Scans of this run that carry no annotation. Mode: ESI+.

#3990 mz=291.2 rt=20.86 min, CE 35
ProductMz = 86.2,87.1,88.2,89.2,131.1,132.1,133.1,134.2,135.1,136.0,184.4,185.1,186.2,202.1,203.2,204.2,231.1,232.2,244.3,245.3,273.2
Relative = 9.41,13.51,14.89,9.23,11.06,27.25,29.57,17.69,12.08,4.23,22.25,35.01,30.64,35.72,100.00,74.41,6.92,10.68,11.63,36.50,8.87

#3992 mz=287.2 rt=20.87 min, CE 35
ProductMz = 86.1,130.1,131.1,132.2,133.1,182.2,183.2,200.1,201.3,228.0,229.2,241.2,242.3
Relative = 25.66,23.06,4.74,31.20,8.91,44.43,17.92,100.00,45.46,7.06,6.24,16.81,10.88

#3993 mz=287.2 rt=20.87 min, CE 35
ProductMz = 86.0,87.1,130.1,131.1,132.1,133.1,182.2,183.2,200.2,201.2,229.2,242.3
Relative = 25.42,15.47,23.60,15.94,32.25,19.29,27.83,57.67,56.01,100.00,14.18,30.27

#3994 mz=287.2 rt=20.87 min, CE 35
ProductMz = 86.1,87.2,88.2,130.0,131.1,132.1,133.1,134.2,182.3,183.2,184.2,200.2,201.2,202.3,229.1,230.3,242.2,243.3,271.2
Relative = 28.05,21.80,5.91,14.26,21.57,31.59,26.10,13.33,11.94,40.80,54.00,19.47,98.10,100.00,7.87,12.35,11.00,31.15,4.07

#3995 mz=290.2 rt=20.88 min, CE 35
ProductMz = 86.0,87.1,88.2,130.0,131.1,132.2,133.2,134.1,135.2,182.3,183.3,184.2,185.3,200.3,201.2,202.2,203.2,230.2,231.3,243.3,244.3
Relative = 15.71,20.45,9.79,13.57,22.06,33.06,28.32,15.88,6.26,4.48,18.55,45.58,24.02,6.05,40.33,100.00,64.40,13.71,11.52,23.83,32.37

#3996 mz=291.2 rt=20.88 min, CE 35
ProductMz = 86.1,87.0,88.2,89.2,130.9,132.1,133.1,134.1,135.2,183.3,184.3,185.2,186.1,201.2,202.2,203.2,204.1,231.2,232.3,244.3,245.2
Relative = 12.06,12.11,13.27,9.55,19.24,33.35,32.13,17.85,9.20,5.40,21.06,41.26,29.88,8.40,40.92,100.00,73.93,10.03,11.66,13.09,33.47

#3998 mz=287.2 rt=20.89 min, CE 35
ProductMz = 86.1,87.0,130.2,131.1,132.1,133.2,182.1,183.2,200.1,201.2,228.1,229.1,241.3,242.4
Relative = 29.20,5.02,19.13,6.02,34.94,7.52,45.61,18.09,100.00,29.86,8.00,7.35,13.66,14.09

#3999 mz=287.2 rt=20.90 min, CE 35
ProductMz = 86.0,87.1,130.1,131.1,132.1,133.1,182.1,183.2,200.1,201.3,228.3,229.2,241.3,242.3
Relative = 26.25,11.49,17.07,15.16,32.40,14.43,25.63,45.63,54.88,100.00,4.89,14.65,4.34,31.10

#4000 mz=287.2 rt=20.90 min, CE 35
ProductMz = 86.1,87.1,88.1,130.1,131.1,132.1,133.2,134.2,182.2,183.2,184.2,200.2,201.2,202.2,229.2,230.3,242.4,243.3
Relative = 16.17,20.53,5.06,12.51,14.93,27.20,24.13,7.60,5.78,35.30,41.60,12.92,62.26,100.00,7.90,9.57,10.39,28.10

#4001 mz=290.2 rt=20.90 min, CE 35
ProductMz = 86.1,87.2,88.1,130.0,131.1,132.1,133.1,134.2,135.2,183.3,184.2,185.2,200.3,201.2,202.2,203.2,213.2,230.3,231.3,243.2,244.3,272.2
Relative = 12.96,19.63,11.72,8.78,19.68,29.98,26.88,14.33,6.48,16.25,43.65,48.95,4.28,42.31,100.00,72.51,4.00,11.46,12.23,10.24,35.62,4.98

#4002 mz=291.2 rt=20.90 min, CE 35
ProductMz = 86.1,87.1,88.1,89.2,131.1,132.2,133.1,134.1,135.1,136.1,184.2,185.1,186.2,201.2,202.2,203.2,204.2,231.1,232.2,244.3,245.2
Relative = 12.25,19.65,14.18,8.92,15.81,25.20,30.32,23.69,11.02,7.03,21.22,56.84,40.11,7.61,45.14,100.00,98.68,9.37,12.57,22.08,48.05

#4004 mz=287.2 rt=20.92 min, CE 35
ProductMz = 86.0,87.1,130.1,131.0,132.1,133.2,182.2,183.2,200.1,201.2,228.2,229.3,241.3,242.3
Relative = 38.53,5.08,23.49,4.66,28.83,6.38,43.07,22.16,100.00,38.72,10.47,5.02,22.19,14.03

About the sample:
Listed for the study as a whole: Physcomitrium patens, blank sample
Instrument: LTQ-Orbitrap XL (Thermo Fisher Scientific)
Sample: strain: Gransden; tissue: gametophore; treatment: 14C treatment; organism: Physcomitrium patens
Study: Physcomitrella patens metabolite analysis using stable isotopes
